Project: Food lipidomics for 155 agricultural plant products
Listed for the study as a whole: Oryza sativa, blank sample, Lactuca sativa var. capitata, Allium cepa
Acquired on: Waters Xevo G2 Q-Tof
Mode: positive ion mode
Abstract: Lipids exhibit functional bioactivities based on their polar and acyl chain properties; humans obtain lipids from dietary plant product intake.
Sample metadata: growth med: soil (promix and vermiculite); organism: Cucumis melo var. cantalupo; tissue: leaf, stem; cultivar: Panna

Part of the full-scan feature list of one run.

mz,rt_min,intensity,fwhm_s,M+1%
315.178,0.31,4.8e2,4,-
180.082,0.31,4.4e2,2,-
500.304,0.31,1.2e3,2,-
285.112,0.31,1.2e3,2,-
267.124,0.31,7.8e2,4,-
269.133,0.31,7.7e2,4,-
209.115,0.31,7.3e2,2,-
185.118,0.31,4.8e2,1,-
114.093,0.31,4.7e2,4,-
713.319,0.31,4.0e2,5,-
156.077,0.31,3.9e2,3,-
427.179,0.31,3.8e2,4,-
437.134,0.31,3.6e2,3,-
305.169,0.32,1.6e3,3,-
207.138,0.32,1.0e3,2,-
238.094,0.32,8.1e2,1,-
633.130,0.32,7.7e2,2,-
450.115,0.32,4.4e2,6,-
155.976,0.32,4.1e2,3,-
267.155,0.32,3.9e2,8,-
223.133,0.32,1.3e3,7,-
269.143,0.32,7.5e2,4,-
248.064,0.32,6.4e2,3,-
233.157,0.32,5.3e2,2,-
187.099,0.32,5.0e2,2,-
207.060,0.32,4.7e2,3,-
255.124,0.32,4.6e2,3,-
155.107,0.33,1.1e3,8,-
268.106,0.33,8.8e2,1,-
721.385,0.33,8.4e2,7,-
193.143,0.33,7.6e2,2,-
257.138,0.33,6.4e2,3,-
153.127,0.33,3.4e2,6,-
203.120,0.33,1.5e3,6,-
211.133,0.33,1.2e3,5,-
241.143,0.33,6.7e2,10,-
744.372,0.33,5.0e2,2,-
239.133,0.33,4.8e2,4,-
207.160,0.33,4.7e2,5,-
213.154,0.33,4.1e2,7,-
